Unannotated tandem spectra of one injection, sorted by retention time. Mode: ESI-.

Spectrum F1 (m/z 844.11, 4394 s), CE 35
m/z: 595.17, 594.20, 593.27
int: 100, 94, 48

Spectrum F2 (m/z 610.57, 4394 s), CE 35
m/z: 601.24, 595.20, 594.04, 592.49, 582.46, 574.48, 567.11, 565.05, 557.45, 543.00, 542.12, 529.46, 417.54, 395.24, 392.94, 359.29, 358.22, 316.22
int: 48, 51, 27, 32, 12, 27, 100, 94, 9, 56, 10, 35, 11, 71, 9, 17, 7, 10

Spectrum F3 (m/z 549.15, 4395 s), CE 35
m/z: 533.23, 532.13, 521.39, 514.40, 513.54, 507.40, 506.14, 505.26, 504.28, 494.14, 477.94, 454.23, 406.13, 383.98, 380.02, 298.08, 219.90
int: 6, 55, 20, 58, 5, 8, 8, 10, 4, 25, 35, 100, 9, 15, 5, 8, 84

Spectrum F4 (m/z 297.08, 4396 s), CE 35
m/z: 281.32, 279.21, 269.42, 261.90, 253.29, 252.50, 251.10, 249.05, 239.27, 237.46, 235.43, 229.10, 204.97, 197.20, 183.62, 181.19, 166.76
int: 17, 100, 14, 63, 40, 6, 43, 7, 12, 12, 7, 6, 4, 11, 43, 10, 9

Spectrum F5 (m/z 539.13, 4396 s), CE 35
m/z: 521.48, 514.01, 509.80, 494.51, 493.07, 478.51, 471.34, 467.78, 453.28, 443.60, 430.81, 403.05, 341.03, 338.96, 271.16, 230.93, 223.16, 209.37
int: 71, 45, 13, 30, 100, 44, 12, 38, 22, 61, 25, 35, 40, 10, 39, 25, 15, 26

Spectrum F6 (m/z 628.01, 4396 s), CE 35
m/z: 377.03
int: 100

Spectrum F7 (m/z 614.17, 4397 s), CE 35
m/z: 613.90, 596.47, 595.45, 593.66, 586.18, 584.48, 577.83, 571.14, 570.35, 569.29, 567.40, 558.15, 526.22, 362.92, 361.40, 359.33, 343.12, 251.25
int: 34, 57, 26, 31, 17, 28, 39, 14, 100, 33, 42, 10, 17, 16, 34, 37, 25, 12

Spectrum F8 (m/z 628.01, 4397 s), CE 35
m/z: 379.01, 378.04, 377.02
int: 100, 31, 24

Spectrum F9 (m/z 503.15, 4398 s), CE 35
m/z: 487.73, 487.08, 477.01, 469.20, 468.32, 459.34, 458.39, 442.99, 437.31, 431.07, 417.45, 395.32, 355.16, 328.36, 253.13, 252.10, 251.23, 221.04
int: 8, 62, 13, 79, 73, 58, 70, 13, 20, 28, 23, 12, 10, 20, 82, 100, 76, 38

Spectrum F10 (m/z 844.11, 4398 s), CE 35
m/z: 593.13
int: 100

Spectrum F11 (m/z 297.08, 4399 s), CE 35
m/z: 297.29, 281.20, 279.40, 278.11, 269.37, 267.27, 261.81, 259.35, 253.21, 251.95, 251.22, 239.04, 237.26, 235.25, 229.03, 170.00, 144.80, 92.80
int: 9, 28, 100, 7, 8, 13, 47, 5, 95, 18, 48, 11, 7, 13, 10, 7, 11, 6

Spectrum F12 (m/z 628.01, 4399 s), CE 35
m/z: 379.10, 378.02, 377.07
int: 100, 25, 25

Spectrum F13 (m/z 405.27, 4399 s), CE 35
m/z: 387.41, 359.32, 341.44
int: 13, 100, 29

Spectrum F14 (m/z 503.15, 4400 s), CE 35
m/z: 495.04, 487.36, 476.43, 469.31, 468.19, 467.55, 466.19, 461.31, 459.61, 458.92, 449.31, 414.66, 365.28, 260.00, 253.12, 252.11, 251.06, 247.77
int: 11, 57, 10, 74, 100, 13, 11, 10, 11, 13, 22, 9, 7, 8, 47, 48, 46, 8

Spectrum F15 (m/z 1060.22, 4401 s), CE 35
m/z: 809.22
int: 100

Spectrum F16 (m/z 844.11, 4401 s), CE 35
m/z: 593.21
int: 100

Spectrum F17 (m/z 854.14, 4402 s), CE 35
m/z: 809.26, 603.11, 559.25, 558.26, 557.58
int: 100, 76, 46, 34, 6

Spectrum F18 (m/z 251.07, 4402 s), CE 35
m/z: 237.12, 235.27, 225.58, 224.95, 223.83, 217.02, 211.08, 210.07, 209.09, 208.15, 207.04, 206.21, 194.52, 179.01, 167.31, 162.59, 157.02, 111.17
int: 13, 12, 14, 18, 100, 6, 13, 37, 43, 17, 19, 5, 4, 6, 8, 8, 14, 6

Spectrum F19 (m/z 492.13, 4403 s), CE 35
m/z: 456.27, 455.38, 454.27, 453.61, 446.21, 445.33
int: 100, 43, 49, 7, 8, 6

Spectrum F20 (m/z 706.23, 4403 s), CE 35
m/z: 670.37, 455.30, 454.28, 453.58
int: 37, 34, 100, 12

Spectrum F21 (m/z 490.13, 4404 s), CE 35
m/z: 454.23
int: 100

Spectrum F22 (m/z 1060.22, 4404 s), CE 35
m/z: 809.30
int: 100

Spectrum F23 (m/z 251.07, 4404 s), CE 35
m/z: 237.46, 235.22, 225.26, 224.54, 223.28, 217.03, 210.19, 209.30, 208.46, 207.12, 191.28, 184.71, 168.12, 155.11, 147.05, 112.98, 111.07
int: 11, 28, 100, 67, 24, 16, 24, 77, 7, 16, 6, 9, 5, 15, 4, 4, 5

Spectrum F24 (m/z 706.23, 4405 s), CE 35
m/z: 670.36, 455.40, 454.22, 452.22
int: 39, 35, 100, 6

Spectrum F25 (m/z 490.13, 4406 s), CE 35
m/z: 454.21
int: 100

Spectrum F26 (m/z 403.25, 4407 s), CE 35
m/z: 397.12, 387.26, 385.21, 367.49, 359.20, 357.18, 339.26, 271.03
int: 12, 4, 50, 4, 11, 100, 62, 5

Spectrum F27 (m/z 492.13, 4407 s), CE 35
m/z: 456.25, 455.26, 454.24, 446.24, 445.48
int: 100, 22, 45, 8, 8

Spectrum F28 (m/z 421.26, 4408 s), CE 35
m/z: 404.02, 377.57, 376.86, 376.04, 375.09, 363.16, 357.33, 341.33, 339.28, 325.36, 321.37, 313.46, 273.02, 269.07
int: 4, 5, 16, 11, 37, 5, 100, 14, 15, 49, 13, 4, 5, 5

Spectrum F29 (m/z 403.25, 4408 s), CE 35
m/z: 397.18, 395.26, 385.56, 384.82, 374.53, 360.25, 357.15, 339.42, 303.13, 247.30
int: 6, 8, 15, 15, 5, 5, 100, 55, 5, 4

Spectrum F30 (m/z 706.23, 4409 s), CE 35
m/z: 672.42, 671.25, 670.47, 457.26, 456.25, 455.27, 454.34
int: 19, 9, 11, 30, 100, 38, 14

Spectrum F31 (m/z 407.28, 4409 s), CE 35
m/z: 389.32, 361.36, 343.36, 329.41, 311.08
int: 100, 37, 23, 5, 17

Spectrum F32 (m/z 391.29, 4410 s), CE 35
m/z: 373.22, 356.10, 347.47, 345.21, 344.56, 337.34, 327.32
int: 15, 8, 7, 100, 4, 9, 29

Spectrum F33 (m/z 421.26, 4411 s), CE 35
m/z: 416.25, 415.38, 403.34, 386.45, 378.02, 377.19, 375.14, 363.72, 359.18, 357.39, 353.64, 343.44, 341.49, 339.24, 325.37, 321.54, 281.25, 246.84
int: 4, 7, 51, 7, 5, 28, 33, 7, 9, 100, 11, 4, 6, 85, 73, 9, 15, 5

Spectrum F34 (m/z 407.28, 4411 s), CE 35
m/z: 389.33, 361.25, 343.39, 310.83, 293.02
int: 100, 43, 22, 24, 4

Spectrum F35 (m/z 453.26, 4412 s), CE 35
m/z: 435.22, 407.41
int: 10, 100

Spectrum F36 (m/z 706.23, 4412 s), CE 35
m/z: 690.68, 672.45, 671.54, 670.36, 664.23, 662.27, 646.30, 457.28, 456.28, 455.27, 454.27
int: 6, 14, 11, 11, 4, 4, 5, 30, 100, 48, 20

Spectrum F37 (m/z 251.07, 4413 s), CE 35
m/z: 251.08, 235.00, 223.11, 222.20, 209.12, 208.04, 207.30, 206.42, 195.18, 194.10, 193.02, 183.17, 179.97, 178.86, 174.00
int: 100, 1, 6, 1, 3, 3, 5, 2, 2, 1, 1, 1, 1, 1, 1

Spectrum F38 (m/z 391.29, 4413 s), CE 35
m/z: 373.36, 372.70, 371.52, 345.22, 327.44, 305.01
int: 23, 6, 6, 100, 22, 4

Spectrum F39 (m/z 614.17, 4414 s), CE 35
m/z: 614.45, 600.24, 598.98, 596.24, 581.24, 578.37, 570.14, 568.28, 555.99, 547.96, 542.90, 526.31, 518.03, 517.27, 493.21, 484.59, 481.40, 293.00
int: 59, 19, 17, 30, 29, 12, 100, 88, 30, 8, 58, 35, 16, 27, 9, 8, 11, 16

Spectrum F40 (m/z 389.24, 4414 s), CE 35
m/z: 373.41, 372.44, 371.31, 370.67, 369.21, 343.22, 335.42, 321.03, 289.14, 275.18, 261.29, 259.23, 247.10
int: 19, 8, 100, 7, 12, 15, 5, 7, 8, 13, 10, 5, 5

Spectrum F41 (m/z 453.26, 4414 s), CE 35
m/z: 407.40
int: 100

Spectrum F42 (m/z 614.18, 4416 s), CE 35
m/z: 606.08, 600.45, 598.96, 595.84, 578.12, 570.35, 569.38, 553.72, 551.46, 546.82, 541.88, 518.70, 470.32, 456.09, 454.47, 385.29, 369.41, 366.12
int: 10, 11, 11, 100, 8, 22, 11, 20, 25, 11, 11, 10, 9, 8, 22, 18, 27, 18

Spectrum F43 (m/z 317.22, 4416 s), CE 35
m/z: 301.40, 299.27
int: 4, 100

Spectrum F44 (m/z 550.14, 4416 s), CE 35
m/z: 550.49, 532.17, 514.31, 504.46, 503.61, 492.32, 481.90, 476.33, 454.29, 413.64, 328.03, 293.20, 219.88, 201.91
int: 5, 22, 59, 6, 4, 7, 9, 4, 100, 4, 5, 4, 60, 15

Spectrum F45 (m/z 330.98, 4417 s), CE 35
m/z: 313.34, 294.48, 285.09, 235.04
int: 100, 5, 23, 5

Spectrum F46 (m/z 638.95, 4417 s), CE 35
m/z: 531.11, 331.17
int: 100, 5

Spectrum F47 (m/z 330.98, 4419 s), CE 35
m/z: 315.36, 313.38, 312.61, 285.18, 234.89
int: 7, 100, 10, 20, 8

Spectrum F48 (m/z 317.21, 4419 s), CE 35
m/z: 299.35
int: 100

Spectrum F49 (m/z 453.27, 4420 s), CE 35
m/z: 435.10, 407.38, 406.70
int: 6, 100, 7

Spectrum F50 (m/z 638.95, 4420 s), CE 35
m/z: 630.14, 621.22, 531.09
int: 5, 12, 100

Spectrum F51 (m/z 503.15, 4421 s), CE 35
m/z: 468.47, 467.54, 464.88, 457.19, 456.33, 455.23, 429.94, 423.55, 419.07, 418.12, 413.07, 411.20, 408.21, 403.97, 385.34, 349.38, 270.24, 251.22
int: 27, 15, 17, 53, 30, 11, 11, 7, 22, 8, 11, 15, 18, 8, 7, 10, 13, 100

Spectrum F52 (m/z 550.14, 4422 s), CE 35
m/z: 534.51, 532.20, 514.28, 505.50, 504.14, 495.43, 486.48, 482.14, 475.46, 462.34, 454.27, 219.79, 201.97, 167.09
int: 8, 18, 50, 5, 11, 6, 5, 4, 5, 5, 100, 69, 40, 5

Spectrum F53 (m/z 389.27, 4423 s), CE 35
m/z: 373.47, 372.29, 371.31, 353.29, 344.84, 343.23, 324.99, 303.30, 289.24, 285.24, 275.18, 261.23, 247.20, 205.23
int: 13, 14, 100, 8, 7, 17, 5, 8, 12, 5, 13, 10, 9, 5

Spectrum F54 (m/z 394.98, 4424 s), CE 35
m/z: 331.06
int: 100

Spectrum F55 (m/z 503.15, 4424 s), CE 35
m/z: 486.37, 485.38, 484.46, 475.70, 467.06, 465.34, 460.08, 457.20, 456.53, 440.07, 415.12, 413.55, 411.40, 357.31, 345.01, 272.36, 251.10, 162.68
int: 9, 24, 40, 11, 43, 10, 9, 64, 19, 9, 13, 10, 13, 13, 10, 10, 100, 15

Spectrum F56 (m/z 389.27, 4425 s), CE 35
m/z: 373.47, 372.41, 371.26, 353.26, 343.08, 321.26, 289.42, 288.47, 275.19, 261.27, 247.14, 219.34
int: 9, 6, 100, 7, 22, 5, 8, 4, 5, 8, 10, 6

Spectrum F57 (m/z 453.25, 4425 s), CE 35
m/z: 434.90, 407.36
int: 7, 100

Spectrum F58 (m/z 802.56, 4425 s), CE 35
m/z: 794.16, 785.02, 774.52, 756.59, 754.41, 742.49, 714.69, 472.07, 469.69, 458.45, 413.34, 387.11
int: 7, 5, 8, 31, 5, 100, 6, 4, 6, 6, 5, 8

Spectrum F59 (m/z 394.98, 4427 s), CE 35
m/z: 331.01
int: 100

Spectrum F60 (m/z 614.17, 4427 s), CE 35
m/z: 596.26, 595.44, 592.64, 579.51, 578.51, 576.69, 570.19, 568.60, 567.63, 563.82, 546.49, 545.23, 542.40, 493.61, 469.36, 426.36, 398.35, 247.34
int: 90, 100, 88, 70, 67, 53, 53, 74, 24, 14, 45, 30, 14, 23, 18, 42, 10, 18

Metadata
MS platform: LTQ-FT (Thermo Fisher Scientific)
Sample: blank injection
Title: LC-MS analysis of parsley
